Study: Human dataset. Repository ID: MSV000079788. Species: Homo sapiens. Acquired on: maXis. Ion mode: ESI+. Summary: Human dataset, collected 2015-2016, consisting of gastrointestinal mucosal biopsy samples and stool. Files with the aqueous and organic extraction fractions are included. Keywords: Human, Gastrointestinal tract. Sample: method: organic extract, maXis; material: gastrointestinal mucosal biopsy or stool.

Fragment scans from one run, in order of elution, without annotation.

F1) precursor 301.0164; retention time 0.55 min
107.061 | 0.15
108.068 | 0.29
146.072 | 0.02
158.071 | 0.04
159.080 | 0.04
160.085 | 0.02
168.055 | 0.03
169.064 | 0.09
170.073 | 0.03
180.032 | 0.02
182.092 | 0.02
184.074 | 0.04
185.083 | 0.43
186.090 | 1.00
187.093 | 0.11
204.033 | 0.16
205.038 | 0.02
206.030 | 0.10
219.045 | 0.09
221.060 | 0.50
222.062 | 0.08
223.056 | 0.14

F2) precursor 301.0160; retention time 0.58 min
107.061 | 0.09
108.068 | 0.18
109.069 | 0.03
130.066 | 0.02
146.072 | 0.03
158.075 | 0.03
159.080 | 0.03
169.064 | 0.10
170.072 | 0.04
180.031 | 0.02
184.078 | 0.03
185.083 | 0.43
186.090 | 1.00
187.094 | 0.15
204.033 | 0.14
205.033 | 0.03
206.031 | 0.07
219.043 | 0.08
221.059 | 0.46
222.064 | 0.09
223.057 | 0.14
224.057 | 0.02

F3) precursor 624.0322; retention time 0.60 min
125.992 | 0.01
287.947 | 0.01
289.942 | 0.02
290.926 | 0.01
291.939 | 0.01
331.953 | 0.02
351.959 | 0.01
393.971 | 0.04
411.979 | 0.01
413.977 | 0.02
415.971 | 0.02
455.986 | 0.03
457.983 | 0.01
475.992 | 0.04
477.988 | 0.05
478.988 | 0.01
540.005 | 0.13
541.007 | 0.02
558.015 | 0.05
622.029 | 1.00
624.031 | 0.03

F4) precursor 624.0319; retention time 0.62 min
287.950 | 0.01
289.946 | 0.01
290.928 | 0.01
291.939 | 0.01
329.960 | 0.01
331.955 | 0.03
333.951 | 0.01
351.960 | 0.02
353.957 | 0.01
393.970 | 0.05
413.977 | 0.02
415.973 | 0.02
455.988 | 0.04
457.984 | 0.01
475.993 | 0.04
477.989 | 0.05
540.005 | 0.15
541.007 | 0.02
558.015 | 0.05
622.028 | 1.00
624.031 | 0.03

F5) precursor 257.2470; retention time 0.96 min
95.082 | 0.13
114.090 | 0.21
137.989 | 0.13
139.007 | 0.15
140.021 | 0.12
142.964 | 0.12
144.106 | 0.12
152.041 | 0.15
168.012 | 0.44
170.027 | 1.00
171.030 | 0.26
183.953 | 0.12
184.005 | 0.29
186.018 | 0.67
188.007 | 0.20
188.037 | 0.65
189.037 | 0.17
196.000 | 0.27
204.030 | 0.37
206.010 | 0.16
213.010 | 0.18
231.019 | 0.15

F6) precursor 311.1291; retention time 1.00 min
114.091 | 1.00
141.054 | 0.12
142.016 | 0.13
150.055 | 0.29
152.038 | 0.72
159.061 | 0.71
168.011 | 0.17
170.049 | 0.58
186.023 | 0.29
188.059 | 0.37
198.044 | 1.00
198.094 | 0.66
199.051 | 0.12
203.049 | 0.12
204.034 | 0.28
206.072 | 0.21
206.098 | 0.16
216.054 | 0.94
234.063 | 0.27
281.096 | 0.31
299.105 | 0.83
300.108 | 0.18

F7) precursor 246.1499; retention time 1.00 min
96.082 | 0.08
114.091 | 0.19
130.052 | 0.05
133.065 | 0.21
136.074 | 0.69
142.070 | 0.32
150.025 | 0.05
151.076 | 1.00
152.038 | 0.47
152.076 | 0.07
153.041 | 0.04
156.030 | 0.03
160.082 | 0.35
162.072 | 0.03
170.049 | 0.62
171.052 | 0.05
174.042 | 0.04
188.060 | 0.45
189.061 | 0.05
190.110 | 0.03
199.114 | 0.08
206.070 | 0.09

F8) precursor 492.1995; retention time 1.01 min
152.039 | 0.09
170.050 | 0.11
172.045 | 0.94
173.048 | 0.10
190.056 | 0.81
208.067 | 0.49
265.122 | 0.29
265.989 | 0.09
266.031 | 0.36
267.035 | 0.08
283.133 | 0.57
284.042 | 0.45
284.137 | 0.10
285.129 | 1.00
286.133 | 0.10
301.143 | 0.26
302.052 | 0.38
303.139 | 0.62
304.141 | 0.09
379.117 | 0.39
397.126 | 0.33
398.129 | 0.08

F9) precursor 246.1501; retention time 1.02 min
96.080 | 0.08
97.084 | 0.03
114.092 | 0.09
133.065 | 0.17
136.074 | 0.78
142.070 | 0.29
151.076 | 1.00
152.038 | 0.50
152.076 | 0.06
153.044 | 0.02
156.034 | 0.03
160.081 | 0.34
168.036 | 0.04
170.050 | 0.54
171.052 | 0.07
188.060 | 0.35
189.064 | 0.03
190.074 | 0.03
192.053 | 0.03
199.113 | 0.07
206.071 | 0.08
223.072 | 0.03

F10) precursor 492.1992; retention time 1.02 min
152.039 | 0.11
172.045 | 0.95
173.048 | 0.08
188.058 | 0.11
190.056 | 1.00
191.059 | 0.13
208.066 | 0.46
265.123 | 0.25
266.032 | 0.40
266.128 | 0.09
283.133 | 0.62
284.042 | 0.56
284.136 | 0.19
285.129 | 0.87
286.133 | 0.11
299.101 | 0.10
301.143 | 0.25
302.054 | 0.52
303.140 | 0.83
304.142 | 0.14
379.116 | 0.48
397.126 | 0.31

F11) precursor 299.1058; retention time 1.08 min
96.082 | 0.09
102.984 | 0.07
114.091 | 0.28
116.040 | 0.06
133.066 | 0.25
136.059 | 0.10
142.070 | 0.28
151.055 | 0.07
151.076 | 1.00
152.039 | 0.09
158.009 | 0.06
160.080 | 0.43
170.049 | 0.18
185.012 | 0.10
186.011 | 0.10
187.030 | 0.08
188.058 | 0.21
195.999 | 0.09
255.087 | 0.07
281.092 | 0.14
283.130 | 0.13
299.108 | 0.16

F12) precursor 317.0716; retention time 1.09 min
96.080 | 0.11
118.064 | 0.08
142.063 | 0.07
144.079 | 0.18
146.060 | 0.49
147.063 | 0.06
150.058 | 0.06
159.064 | 0.10
170.064 | 0.12
183.081 | 0.14
188.070 | 1.00
189.075 | 0.17
203.987 | 0.14
205.098 | 0.14
205.992 | 0.10
206.096 | 0.15
221.999 | 0.13
222.072 | 0.06
240.009 | 0.07
282.101 | 0.16
283.126 | 0.06
289.100 | 0.07

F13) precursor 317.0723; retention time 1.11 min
96.078 | 0.11
132.084 | 0.14
144.079 | 0.17
146.061 | 0.35
151.074 | 0.11
159.062 | 0.40
159.092 | 0.15
170.024 | 0.15
183.081 | 0.11
186.023 | 0.13
188.071 | 1.00
189.075 | 0.18
192.087 | 0.12
202.034 | 0.12
203.988 | 0.28
204.058 | 0.18
205.097 | 0.17
206.097 | 0.45
222.000 | 0.52
282.103 | 0.18
298.093 | 0.14
307.117 | 0.17

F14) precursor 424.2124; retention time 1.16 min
152.039 | 0.04
170.050 | 0.12
188.060 | 0.06
198.045 | 1.00
199.047 | 0.10
200.043 | 0.02
206.069 | 0.03
216.055 | 0.97
217.058 | 0.07
218.056 | 0.02
234.066 | 0.30
235.067 | 0.03
252.088 | 0.01
265.120 | 0.02
283.134 | 0.02
301.144 | 0.01
311.128 | 0.23
312.131 | 0.04
329.138 | 0.07
330.142 | 0.01

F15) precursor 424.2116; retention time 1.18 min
152.038 | 0.06
153.046 | 0.01
170.050 | 0.09
188.060 | 0.07
198.044 | 1.00
199.046 | 0.06
216.055 | 0.98
217.059 | 0.10
218.056 | 0.03
234.066 | 0.33
235.069 | 0.03
236.069 | 0.01
265.120 | 0.01
283.131 | 0.03
301.145 | 0.02
311.128 | 0.23
312.131 | 0.03
313.129 | 0.01
329.139 | 0.07
330.142 | 0.01

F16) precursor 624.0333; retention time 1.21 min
269.938 | 0.01
289.944 | 0.01
290.928 | 0.02
291.943 | 0.01
329.958 | 0.01
331.955 | 0.02
351.959 | 0.02
373.965 | 0.01
393.973 | 0.04
413.976 | 0.02
415.973 | 0.02
455.988 | 0.04
457.985 | 0.01
475.996 | 0.03
477.990 | 0.06
478.991 | 0.01
540.006 | 0.15
541.008 | 0.02
558.015 | 0.06
622.029 | 1.00
624.034 | 0.03

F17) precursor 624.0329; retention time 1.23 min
125.991 | 0.01
269.937 | 0.01
289.946 | 0.02
290.932 | 0.01
291.937 | 0.01
331.955 | 0.02
351.961 | 0.02
353.953 | 0.01
393.971 | 0.03
413.977 | 0.02
415.971 | 0.03
416.958 | 0.02
455.987 | 0.04
457.981 | 0.02
475.994 | 0.05
477.988 | 0.05
540.005 | 0.14
541.009 | 0.02
558.016 | 0.05
559.021 | 0.01
622.029 | 1.00
624.031 | 0.04

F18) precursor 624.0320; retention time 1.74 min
125.992 | 0.01
289.943 | 0.02
309.951 | 0.01
331.955 | 0.02
351.962 | 0.02
352.943 | 0.01
353.959 | 0.01
391.973 | 0.01
393.971 | 0.04
413.977 | 0.03
415.973 | 0.02
455.989 | 0.03
457.981 | 0.01
475.993 | 0.04
477.988 | 0.06
540.006 | 0.13
541.006 | 0.02
558.016 | 0.05
622.029 | 1.00
624.032 | 0.02

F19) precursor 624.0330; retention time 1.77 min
289.942 | 0.03
290.928 | 0.01
331.955 | 0.03
351.958 | 0.02
393.971 | 0.04
395.967 | 0.01
413.977 | 0.02
415.974 | 0.02
455.987 | 0.04
457.985 | 0.01
475.992 | 0.03
477.990 | 0.06
540.006 | 0.14
541.008 | 0.02
558.015 | 0.05
559.020 | 0.01
622.029 | 1.00
624.032 | 0.02

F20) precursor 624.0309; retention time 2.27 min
125.992 | 0.01
311.949 | 0.01
329.959 | 0.01
331.954 | 0.03
351.961 | 0.01
353.956 | 0.01
393.972 | 0.04
413.977 | 0.02
415.975 | 0.02
455.987 | 0.03
457.984 | 0.02
475.996 | 0.04
477.991 | 0.05
540.006 | 0.14
541.010 | 0.02
558.016 | 0.05
622.029 | 1.00
624.032 | 0.03

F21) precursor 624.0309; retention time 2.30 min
269.938 | 0.01
287.948 | 0.01
289.943 | 0.02
290.926 | 0.02
331.955 | 0.02
351.961 | 0.02
352.948 | 0.01
373.964 | 0.01
393.970 | 0.04
413.977 | 0.02
415.973 | 0.03
455.988 | 0.03
475.993 | 0.04
477.989 | 0.07
540.005 | 0.13
541.011 | 0.02
558.016 | 0.04
622.028 | 1.00
624.033 | 0.03

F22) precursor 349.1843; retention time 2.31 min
110.073 | 0.15
127.091 | 0.25
129.100 | 0.12
131.084 | 0.13
151.121 | 0.12
158.093 | 0.12
172.044 | 0.12
203.987 | 0.12
219.108 | 0.12
229.922 | 0.13
251.060 | 0.13
254.162 | 0.19
265.067 | 0.12
266.036 | 0.13
275.109 | 0.14
285.895 | 0.14
290.362 | 0.12
314.376 | 0.12
315.241 | 0.12
336.367 | 0.13
343.948 | 0.13
349.183 | 1.00

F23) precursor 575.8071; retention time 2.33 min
128.070 | 1.00
129.101 | 0.43
147.115 | 0.18
156.063 | 0.18
169.099 | 0.28
181.098 | 0.20
198.917 | 0.16
213.106 | 0.16
226.161 | 0.19
244.165 | 0.59
285.107 | 0.21
297.194 | 0.27
325.186 | 0.18
354.213 | 0.18
367.207 | 0.16
412.215 | 0.18
412.251 | 0.24
434.257 | 0.35
455.252 | 0.17
570.319 | 0.17
573.341 | 0.22
575.810 | 0.32

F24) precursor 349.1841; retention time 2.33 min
116.003 | 0.08
119.057 | 0.07
120.083 | 0.09
129.101 | 0.12
130.085 | 0.08
145.023 | 0.06
149.080 | 0.06
160.011 | 0.06
167.962 | 0.07
169.095 | 0.10
181.106 | 0.06
183.113 | 0.10
187.148 | 0.07
190.074 | 0.07
206.841 | 0.06
209.143 | 0.07
291.882 | 0.07
297.190 | 0.06
304.190 | 0.07
332.224 | 0.08
344.214 | 0.07
349.183 | 1.00

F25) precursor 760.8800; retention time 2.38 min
141.102 | 0.15
169.098 | 0.34
213.087 | 0.21
214.090 | 0.09
240.135 | 0.38
241.082 | 0.21
259.094 | 0.21
260.095 | 0.09
266.150 | 0.09
342.130 | 1.00
343.136 | 0.17
360.142 | 0.29
413.165 | 0.61
414.174 | 0.09
431.177 | 0.29
444.247 | 0.24
479.263 | 0.12
541.295 | 0.34
542.303 | 0.11
545.797 | 0.11
612.332 | 0.15
683.370 | 0.10

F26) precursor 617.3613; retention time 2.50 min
115.085 | 0.14
147.121 | 0.22
225.121 | 0.15
242.155 | 0.14
253.167 | 0.23
254.170 | 0.15
268.991 | 0.14
274.939 | 0.15
329.149 | 0.13
343.169 | 0.16
358.206 | 0.15
382.217 | 0.14
393.968 | 0.22
413.974 | 0.23
415.971 | 0.21
417.246 | 0.15
455.985 | 0.34
475.993 | 0.20
477.990 | 0.24
540.004 | 0.67
558.017 | 0.38
617.360 | 1.00

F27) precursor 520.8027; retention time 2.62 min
127.088 | 1.00
129.102 | 0.27
130.087 | 0.15
147.112 | 0.26
155.082 | 0.66
169.134 | 0.43
170.139 | 0.13
189.087 | 0.14
197.129 | 0.34
215.138 | 0.14
217.082 | 0.38
230.150 | 0.14
248.160 | 0.31
252.136 | 0.35
266.150 | 0.18
284.162 | 0.26
298.144 | 0.17
330.168 | 0.34
361.247 | 0.14
367.195 | 0.14
413.203 | 0.34
414.209 | 0.22

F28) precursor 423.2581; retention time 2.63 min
129.103 | 0.58
143.084 | 0.17
145.062 | 0.45
147.113 | 0.50
157.134 | 0.41
173.129 | 0.95
174.128 | 0.40
181.083 | 0.28
185.129 | 0.37
201.124 | 1.00
226.120 | 0.30
244.127 | 0.24
256.166 | 0.27
257.168 | 0.27
260.198 | 0.36
272.160 | 0.82
273.161 | 0.31
313.200 | 0.19
315.205 | 0.22
331.231 | 0.29
343.196 | 0.46
402.270 | 0.31

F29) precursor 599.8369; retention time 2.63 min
127.087 | 0.80
147.114 | 0.39
155.082 | 0.88
169.134 | 1.00
197.127 | 0.48
198.090 | 0.43
217.080 | 0.60
240.096 | 0.43
248.163 | 0.96
252.093 | 0.38
252.132 | 0.60
313.160 | 0.46
330.166 | 0.73
361.242 | 0.45
395.194 | 0.40
413.206 | 0.56
474.332 | 0.41
492.289 | 0.99
492.794 | 0.73
498.292 | 0.42
526.287 | 0.49
590.837 | 0.42

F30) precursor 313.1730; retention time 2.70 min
105.073 | 0.34
113.065 | 0.13
120.084 | 0.38
121.068 | 0.19
123.045 | 0.22
133.070 | 0.85
134.074 | 0.23
137.054 | 0.13
156.013 | 0.15
173.004 | 0.14
181.090 | 1.00
182.094 | 0.18
183.069 | 0.51
184.139 | 0.13
199.139 | 0.33
226.016 | 0.17
237.125 | 0.13
238.009 | 0.31
253.113 | 0.17
255.133 | 0.17
311.195 | 0.17
313.176 | 0.41
